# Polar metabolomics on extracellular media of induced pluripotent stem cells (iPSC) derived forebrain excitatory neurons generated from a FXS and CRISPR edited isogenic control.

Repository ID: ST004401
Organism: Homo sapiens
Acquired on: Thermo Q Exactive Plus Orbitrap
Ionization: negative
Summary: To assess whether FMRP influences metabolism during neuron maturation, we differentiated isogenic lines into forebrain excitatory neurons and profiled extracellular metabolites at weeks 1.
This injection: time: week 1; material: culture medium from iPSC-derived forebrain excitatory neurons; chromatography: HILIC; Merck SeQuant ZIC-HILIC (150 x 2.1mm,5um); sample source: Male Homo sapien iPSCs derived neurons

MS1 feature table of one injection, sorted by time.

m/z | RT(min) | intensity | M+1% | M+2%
434.172 | 5.65 | 1.9e5 | - | -
237.136 | 5.66 | 5.8e4 | - | -
237.061 | 5.67 | 1.1e5 | - | -
130.081 | 5.69 | 2.9e5 | - | -
253.086 | 5.69 | 1.5e5 | - | -
136.005 | 5.69 | 8.7e4 | - | -
225.089 | 5.69 | 2.7e5 | - | -
237.115 | 5.69 | 2.2e5 | - | -
251.071 | 5.69 | 1.5e5 | - | -
243.099 | 5.69 | 1.2e5 | - | -
251.105 | 5.69 | 1.1e5 | - | -
267.100 | 5.69 | 9.4e4 | - | -
473.175 | 5.69 | 7.4e4 | - | -
93.970 | 5.71 | 1.5e5 | - | -
97.162 | 5.71 | 1.3e5 | - | -
130.070 | 5.71 | 1.2e5 | - | -
155.035 | 5.71 | 1.1e5 | - | -
81.950 | 5.71 | 7.6e4 | - | -
238.877 | 5.71 | 5.6e4 | - | -
240.084 | 5.74 | 1.3e5 | - | -
299.092 | 5.74 | 1.3e5 | - | -
277.071 | 5.74 | 9.7e4 | - | -
95.979 | 5.74 | 8.5e4 | - | -
317.102 | 5.74 | 5.6e4 | - | -
120.019 | 5.76 | 1.7e5 | - | -
193.065 | 5.78 | 1.4e5 | - | -
93.970 | 5.78 | 1.1e5 | - | -
97.162 | 5.78 | 1.1e5 | - | -
123.019 | 5.81 | 2.0e5 | - | -
140.985 | 5.81 | 1.5e5 | - | -
339.200 | 5.81 | 9.7e4 | - | -
237.114 | 5.81 | 1.9e5 | - | -
114.018 | 5.83 | 2.8e5 | - | -
159.030 | 5.83 | 1.8e5 | - | -
188.093 | 5.83 | 1.8e5 | - | -
293.049 | 5.83 | 1.2e5 | - | -
232.084 | 5.83 | 9.4e4 | - | -
141.066 | 5.83 | 8.7e4 | - | -
253.086 | 5.83 | 8.4e4 | - | -
180.033 | 5.88 | 9.4e4 | - | -
108.032 | 5.88 | 7.1e4 | - | -
106.980 | 5.90 | 2.5e5 | - | -
236.971 | 5.90 | 1.6e5 | - | -
140.071 | 5.90 | 1.1e5 | - | -
130.077 | 5.90 | 1.1e5 | - | -
132.039 | 5.90 | 9.8e4 | - | -
278.116 | 5.90 | 5.1e4 | - | -
164.046 | 5.92 | 2.1e5 | - | -
176.082 | 5.92 | 1.2e5 | - | -
177.041 | 5.92 | 1.0e5 | - | -
115.014 | 5.92 | 8.8e4 | - | -
267.100 | 5.92 | 8.1e4 | - | -
236.079 | 5.92 | 6.1e4 | - | -
165.041 | 5.92 | 6.0e4 | - | -
310.097 | 5.92 | 5.2e4 | - | -
236.094 | 5.92 | 3.7e4 | - | -
548.196 | 5.95 | 1.9e5 | 19 | -
104.024 | 5.95 | 1.3e5 | - | -
137.046 | 5.95 | 9.2e4 | - | -
337.017 | 5.95 | 8.7e4 | - | -
115.050 | 5.95 | 7.1e4 | - | -
174.041 | 5.95 | 6.4e4 | - | -
237.114 | 5.95 | 6.3e4 | - | -
163.112 | 5.95 | 5.7e4 | - | -
503.193 | 5.95 | 5.7e4 | - | -
227.068 | 5.95 | 5.4e4 | - | -
423.156 | 5.95 | 4.9e4 | - | -
189.089 | 5.95 | 4.2e4 | - | -
158.046 | 5.97 | 3.0e5 | - | -
185.083 | 5.97 | 2.5e5 | - | -
117.019 | 5.97 | 2.4e5 | - | -
161.082 | 5.97 | 2.3e5 | - | -
152.046 | 5.97 | 2.2e5 | - | -
212.094 | 5.97 | 2.2e5 | - | -
96.055 | 5.97 | 2.1e5 | - | -
94.003 | 5.97 | 2.1e5 | - | -
160.062 | 5.97 | 2.0e5 | - | -
162.078 | 5.97 | 2.0e5 | - | -
166.061 | 5.97 | 2.0e5 | - | -
135.066 | 5.97 | 1.8e5 | - | -
139.050 | 5.97 | 1.8e5 | - | -
188.057 | 5.97 | 1.8e5 | - | -
211.073 | 5.97 | 1.8e5 | - | -
164.082 | 5.97 | 1.8e5 | - | -
174.067 | 5.97 | 1.8e5 | - | -
119.060 | 5.97 | 1.8e5 | - | -
140.045 | 5.97 | 1.7e5 | - | -
191.093 | 5.97 | 1.6e5 | - | -
255.100 | 5.97 | 1.5e5 | - | -
138.030 | 5.97 | 1.5e5 | - | -
142.040 | 5.97 | 1.5e5 | - | -
98.035 | 5.97 | 1.4e5 | - | -
205.073 | 5.97 | 1.4e5 | - | -
154.057 | 5.97 | 1.4e5 | - | -
151.062 | 5.97 | 1.3e5 | - | -
193.072 | 5.97 | 1.3e5 | - | -
150.039 | 5.97 | 1.3e5 | - | -
185.046 | 5.97 | 1.3e5 | - | -
135.019 | 5.97 | 1.2e5 | - | -
229.084 | 5.97 | 1.2e5 | - | -
158.054 | 5.97 | 1.2e5 | - | -
94.029 | 5.97 | 1.2e5 | - | -
151.050 | 5.97 | 1.1e5 | - | -
227.104 | 5.97 | 1.1e5 | - | -
176.057 | 5.97 | 1.1e5 | - | -
97.003 | 5.97 | 1.0e5 | - | -
117.045 | 5.97 | 1.0e5 | - | -
126.019 | 5.97 | 9.6e4 | - | -
94.040 | 5.97 | 9.4e4 | - | -
167.057 | 5.97 | 9.3e4 | - | -
172.070 | 5.97 | 9.2e4 | - | -
201.089 | 5.97 | 9.0e4 | - | -
160.070 | 5.97 | 9.0e4 | - | -
84.019 | 5.97 | 8.6e4 | - | -
207.088 | 5.97 | 8.2e4 | - | -
757.254 | 5.97 | 8.0e4 | - | -
127.050 | 5.97 | 7.9e4 | - | -
214.110 | 5.97 | 7.7e4 | - | -
182.963 | 5.97 | 7.5e4 | - | -
253.121 | 5.97 | 7.2e4 | - | -
164.065 | 5.97 | 7.1e4 | - | -
72.008 | 5.97 | 7.0e4 | - | -
246.100 | 5.97 | 6.3e4 | - | -
226.084 | 5.97 | 6.1e4 | - | -
231.088 | 5.97 | 5.3e4 | - | -
100.003 | 5.97 | 5.0e4 | - | -
273.111 | 5.97 | 4.9e4 | - | -
258.100 | 5.97 | 4.7e4 | - | -
231.100 | 5.97 | 4.7e4 | - | -
244.119 | 5.97 | 4.7e4 | - | -
294.111 | 5.97 | 4.3e4 | - | -
265.095 | 5.97 | 4.3e4 | - | -
216.052 | 5.97 | 4.3e4 | - | -
242.068 | 5.97 | 4.2e4 | - | -
280.095 | 5.97 | 4.0e4 | - | -
281.116 | 5.97 | 3.9e4 | - | -
270.111 | 5.97 | 3.8e4 | - | -
225.078 | 5.97 | 3.7e4 | - | -
224.057 | 5.97 | 3.3e4 | - | -
228.205 | 5.98 | 3.7e4 | - | -
603.235 | 5.99 | 1.6e5 | - | -
142.065 | 5.99 | 1.2e5 | - | -
735.266 | 5.99 | 6.7e4 | - | -
185.056 | 5.99 | 6.0e4 | - | -
437.171 | 5.99 | 5.6e4 | - | -
103.998 | 5.99 | 5.5e4 | - | -
450.175 | 5.99 | 4.2e4 | - | -
448.180 | 6.00 | 2.7e5 | - | -
513.146 | 6.00 | 5.8e4 | 24 | -
92.974 | 6.02 | 1.2e5 | - | -
204.079 | 6.02 | 9.5e4 | - | -
237.210 | 6.02 | 7.2e4 | - | -
159.092 | 6.02 | 6.7e4 | - | -
244.084 | 6.02 | 6.1e4 | - | -
94.971 | 6.02 | 5.5e4 | - | -
199.098 | 6.02 | 4.9e4 | - | -
248.973 | 6.02 | 3.6e4 | - | -
237.065 | 6.02 | 3.5e4 | - | -
604.238 | 6.02 | 6.1e4 | - | -
489.035 | 6.02 | 4.7e4 | - | -
236.972 | 6.02 | 3.3e4 | - | -
169.051 | 6.04 | 1.3e5 | - | -
213.078 | 6.04 | 9.5e4 | - | -
180.077 | 6.04 | 7.6e4 | - | -
219.088 | 6.04 | 6.0e4 | - | -
723.245 | 6.04 | 5.8e4 | - | -
419.043 | 6.04 | 5.5e4 | - | -
106.036 | 6.04 | 5.4e4 | - | -
176.001 | 6.04 | 4.9e4 | - | -
149.071 | 6.04 | 4.7e4 | - | -
135.038 | 6.04 | 4.5e4 | - | -
143.070 | 6.04 | 4.3e4 | - | -
383.057 | 6.04 | 4.2e4 | - | -
112.050 | 6.04 | 4.2e4 | - | -
268.095 | 6.04 | 4.1e4 | - | -
413.053 | 6.04 | 3.8e4 | - | -
219.077 | 6.04 | 3.5e4 | - | -
241.084 | 6.05 | 1.2e5 | - | -
412.058 | 6.05 | 6.1e4 | - | -
407.173 | 6.05 | 4.3e4 | 27 | -
199.073 | 6.07 | 1.6e5 | - | -
182.046 | 6.07 | 1.2e5 | - | -
115.029 | 6.07 | 1.2e5 | - | -
108.032 | 6.07 | 7.7e4 | - | -
160.070 | 6.07 | 6.5e4 | - | -
149.035 | 6.07 | 5.9e4 | - | -
144.029 | 6.07 | 5.3e4 | - | -
170.071 | 6.07 | 4.9e4 | - | -
198.149 | 6.07 | 4.7e4 | - | -
261.088 | 6.07 | 4.4e4 | - | -
155.082 | 6.07 | 4.1e4 | - | -
137.054 | 6.07 | 3.9e4 | - | -
136.039 | 6.07 | 3.8e4 | - | -
234.100 | 6.07 | 3.8e4 | - | -
152.082 | 6.07 | 3.5e4 | - | -
296.127 | 6.07 | 3.3e4 | - | -
367.062 | 6.07 | 4.3e4 | - | -
674.252 | 6.07 | 3.8e4 | 23 | -
579.209 | 6.07 | 3.4e4 | - | -
158.060 | 6.09 | 1.8e5 | - | -
130.092 | 6.09 | 1.3e5 | - | -
375.135 | 6.09 | 1.2e5 | - | -
157.076 | 6.09 | 6.8e4 | - | -
108.044 | 6.09 | 5.9e4 | - | -
377.048 | 6.09 | 5.5e4 | 22 | -
120.995 | 6.09 | 5.4e4 | - | -
129.018 | 6.09 | 3.7e4 | - | -
295.050 | 6.09 | 3.3e4 | - | -
429.155 | 6.09 | 2.2e5 | 23 | -
365.136 | 6.09 | 1.0e5 | 19 | -
689.236 | 6.09 | 7.7e4 | 27 | -
538.206 | 6.09 | 6.4e4 | - | -
485.146 | 6.09 | 3.7e4 | - | -
117.020 | 6.11 | 1.8e5 | - | -
414.171 | 6.11 | 1.0e5 | 26 | -
341.120 | 6.11 | 9.2e4 | - | -
124.990 | 6.11 | 8.6e4 | - | -
416.098 | 6.11 | 7.1e4 | - | -
130.071 | 6.11 | 6.5e4 | - | -
130.100 | 6.11 | 5.2e4 | - | -
126.030 | 6.11 | 4.1e4 | - | -
84.019 | 6.11 | 4.1e4 | - | -
103.039 | 6.11 | 3.4e4 | - | -
451.137 | 6.12 | 4.8e4 | 22 | -
130.082 | 6.14 | 1.1e5 | - | -
116.034 | 6.14 | 1.0e5 | - | -
197.083 | 6.14 | 6.5e4 | - | -
299.066 | 6.14 | 5.8e4 | - | -
187.081 | 6.14 | 4.7e4 | - | -
288.060 | 6.14 | 4.6e4 | - | -
72.992 | 6.14 | 4.0e4 | - | -
363.102 | 6.14 | 3.9e4 | - | -
233.057 | 6.14 | 3.5e4 | - | -
245.093 | 6.14 | 3.3e4 | - | -
215.023 | 6.16 | 1.1e5 | - | -
234.135 | 6.16 | 1.1e5 | - | -
265.057 | 6.16 | 9.1e4 | - | -
131.043 | 6.16 | 5.5e4 | - | -
331.029 | 6.19 | 3.6e4 | - | -
392.127 | 6.19 | 3.6e4 | - | -
144.045 | 6.21 | 2.0e5 | - | -
164.065 | 6.21 | 4.6e4 | - | -
242.078 | 6.21 | 4.0e4 | - | -
365.038 | 6.21 | 3.5e4 | - | -
165.091 | 6.23 | 7.7e4 | - | -
174.055 | 6.23 | 7.1e4 | - | -
84.027 | 6.23 | 4.3e4 | - | -
300.107 | 6.23 | 4.0e4 | - | -
102.018 | 6.23 | 3.5e4 | - | -
117.020 | 6.26 | 1.5e5 | - | -
182.056 | 6.26 | 8.8e4 | - | -
137.046 | 6.26 | 6.4e4 | - | -
96.044 | 6.26 | 6.1e4 | - | -
97.003 | 6.26 | 5.8e4 | - | -
71.013 | 6.26 | 5.1e4 | - | -
106.043 | 6.26 | 4.1e4 | - | -
167.107 | 6.26 | 4.0e4 | - | -
141.030 | 6.26 | 3.9e4 | - | -
215.067 | 6.28 | 1.6e5 | - | -
305.032 | 6.28 | 1.2e5 | - | -
130.091 | 6.28 | 7.4e4 | - | -
100.984 | 6.28 | 7.2e4 | - | -
192.077 | 6.28 | 5.0e4 | - | -
169.040 | 6.28 | 3.5e4 | - | -
96.968 | 6.28 | 3.4e4 | - | -
233.104 | 6.28 | 3.2e4 | - | -
263.077 | 6.31 | 8.4e4 | - | -
115.003 | 6.31 | 5.1e4 | - | -
113.023 | 6.31 | 4.9e4 | - | -
99.008 | 6.31 | 4.3e4 | - | -
228.932 | 6.33 | 7.6e4 | - | -
116.927 | 6.35 | 1.7e5 | - | -
117.020 | 6.35 | 1.5e5 | - | -
147.030 | 6.35 | 1.4e5 | - | -
227.093 | 6.35 | 6.0e4 | - | -
123.030 | 6.35 | 5.5e4 | - | -
186.041 | 6.35 | 5.1e4 | - | -
171.040 | 6.35 | 5.0e4 | - | -
197.058 | 6.35 | 4.9e4 | - | -
119.035 | 6.35 | 4.6e4 | - | -
149.082 | 6.35 | 4.5e4 | - | -
160.040 | 6.35 | 4.4e4 | - | -
274.024 | 6.35 | 4.4e4 | - | -
178.073 | 6.35 | 4.4e4 | - | -
199.081 | 6.35 | 4.4e4 | - | -
134.054 | 6.35 | 4.1e4 | - | -
216.052 | 6.35 | 3.9e4 | - | -
206.068 | 6.35 | 3.7e4 | - | -
136.039 | 6.35 | 3.5e4 | - | -
170.082 | 6.35 | 3.3e4 | - | -
243.062 | 6.38 | 9.8e4 | - | -
175.025 | 6.38 | 3.7e4 | - | -
221.067 | 6.38 | 3.2e4 | - | -
194.905 | 6.40 | 7.5e4 | - | -
122.967 | 6.40 | 6.1e4 | - | -
281.108 | 6.40 | 5.6e4 | - | -
269.149 | 6.40 | 3.8e4 | - | -
180.957 | 6.40 | 3.7e4 | - | -
222.915 | 6.40 | 3.5e4 | - | -
135.050 | 6.40 | 3.5e4 | - | -
162.959 | 6.43 | 1.3e5 | - | -
190.062 | 6.43 | 6.5e4 | - | -
156.942 | 6.43 | 6.2e4 | - | -
181.051 | 6.43 | 5.5e4 | - | -
150.041 | 6.43 | 5.1e4 | - | -
157.086 | 6.43 | 4.5e4 | - | -
312.012 | 6.43 | 4.0e4 | - | -
137.071 | 6.43 | 3.8e4 | - | -
217.109 | 6.43 | 3.6e4 | - | -
154.946 | 6.45 | 1.9e5 | - | -
117.020 | 6.45 | 1.5e5 | - | -
155.035 | 6.45 | 1.4e5 | - | -
206.046 | 6.45 | 6.7e4 | - | -
127.075 | 6.45 | 5.3e4 | - | -
160.070 | 6.45 | 4.7e4 | - | -
129.018 | 6.45 | 4.3e4 | - | -
121.059 | 6.45 | 4.3e4 | - | -
141.030 | 6.45 | 4.2e4 | - | -
186.067 | 6.45 | 3.9e4 | - | -
94.037 | 6.45 | 3.6e4 | - | -
217.084 | 6.45 | 3.5e4 | - | -
110.071 | 6.45 | 3.3e4 | - | -
143.036 | 6.48 | 1.1e5 | - | -
215.057 | 6.48 | 7.6e4 | - | -
171.102 | 6.48 | 6.2e4 | - | -
211.097 | 6.48 | 4.9e4 | - | -
139.014 | 6.48 | 4.7e4 | - | -
77.968 | 6.48 | 4.2e4 | - | -
103.039 | 6.48 | 4.1e4 | - | -
170.082 | 6.48 | 3.6e4 | - | -
72.008 | 6.48 | 3.4e4 | - | -
135.970 | 6.50 | 8.2e4 | - | -
130.050 | 6.50 | 4.9e4 | - | -
189.089 | 6.50 | 4.8e4 | - | -
96.968 | 6.50 | 4.0e4 | - | -
152.082 | 6.50 | 3.6e4 | - | -
78.966 | 6.50 | 3.3e4 | - | -
217.072 | 6.52 | 1.7e5 | - | -
208.934 | 6.52 | 4.4e4 | - | -
119.975 | 6.52 | 3.7e4 | - | -
255.133 | 6.53 | 2.4e5 | 12 | -
116.064 | 6.55 | 1.1e5 | - | -
201.049 | 6.55 | 6.0e4 | - | -
173.957 | 6.55 | 5.1e4 | - | -
214.054 | 6.55 | 5.1e4 | - | -
151.039 | 6.55 | 3.6e4 | - | -
116.082 | 6.57 | 1.3e5 | - | -
174.062 | 6.57 | 7.6e4 | - | -
116.057 | 6.57 | 6.5e4 | - | -
240.871 | 6.57 | 5.7e4 | - | -
262.029 | 6.57 | 5.0e4 | - | -
403.103 | 6.57 | 3.9e4 | - | -
236.125 | 6.57 | 3.7e4 | - | -
322.069 | 6.59 | 3.1e5 | - | -
497.173 | 6.59 | 2.7e5 | 13 | -
89.013 | 6.59 | 2.5e5 | - | -
117.019 | 6.59 | 2.3e5 | - | -
158.071 | 6.59 | 2.1e5 | - | -
116.111 | 6.59 | 1.9e5 | - | -
158.035 | 6.59 | 1.8e5 | - | -
239.105 | 6.59 | 1.6e5 | - | -
199.062 | 6.59 | 1.6e5 | - | -
176.046 | 6.59 | 1.5e5 | - | -
172.051 | 6.59 | 1.4e5 | - | -
226.073 | 6.59 | 1.3e5 | - | -
224.094 | 6.59 | 1.3e5 | - | -
132.867 | 6.59 | 1.3e5 | - | -
162.030 | 6.59 | 1.3e5 | - | -
255.101 | 6.59 | 1.2e5 | - | -
240.089 | 6.59 | 1.2e5 | - | -
187.097 | 6.59 | 1.1e5 | - | -
411.057 | 6.59 | 9.6e4 | - | -
266.116 | 6.59 | 9.3e4 | - | -
282.111 | 6.59 | 9.2e4 | - | -
253.085 | 6.59 | 8.8e4 | - | -
257.116 | 6.59 | 8.6e4 | - | -
254.105 | 6.59 | 8.0e4 | - | -
246.100 | 6.59 | 7.3e4 | - | -
164.065 | 6.59 | 7.0e4 | - | -
226.084 | 6.59 | 6.8e4 | - | -
174.030 | 6.59 | 6.6e4 | - | -
270.111 | 6.59 | 6.3e4 | - | -
229.072 | 6.59 | 6.3e4 | - | -
231.089 | 6.59 | 6.0e4 | - | -
227.068 | 6.59 | 5.9e4 | - | -
100.003 | 6.59 | 5.9e4 | - | -
232.925 | 6.59 | 5.8e4 | - | -
141.030 | 6.59 | 5.8e4 | - | -
155.045 | 6.59 | 5.8e4 | - | -
112.051 | 6.59 | 5.5e4 | - | -
231.100 | 6.59 | 5.3e4 | - | -
241.121 | 6.59 | 5.2e4 | - | -
123.901 | 6.59 | 4.7e4 | - | -
309.122 | 6.59 | 4.6e4 | - | -
228.100 | 6.59 | 4.6e4 | - | -
221.104 | 6.59 | 4.5e4 | - | -
280.096 | 6.59 | 4.3e4 | - | -
221.067 | 6.59 | 4.3e4 | - | -
271.132 | 6.59 | 4.2e4 | - | -
305.128 | 6.59 | 4.2e4 | - | -
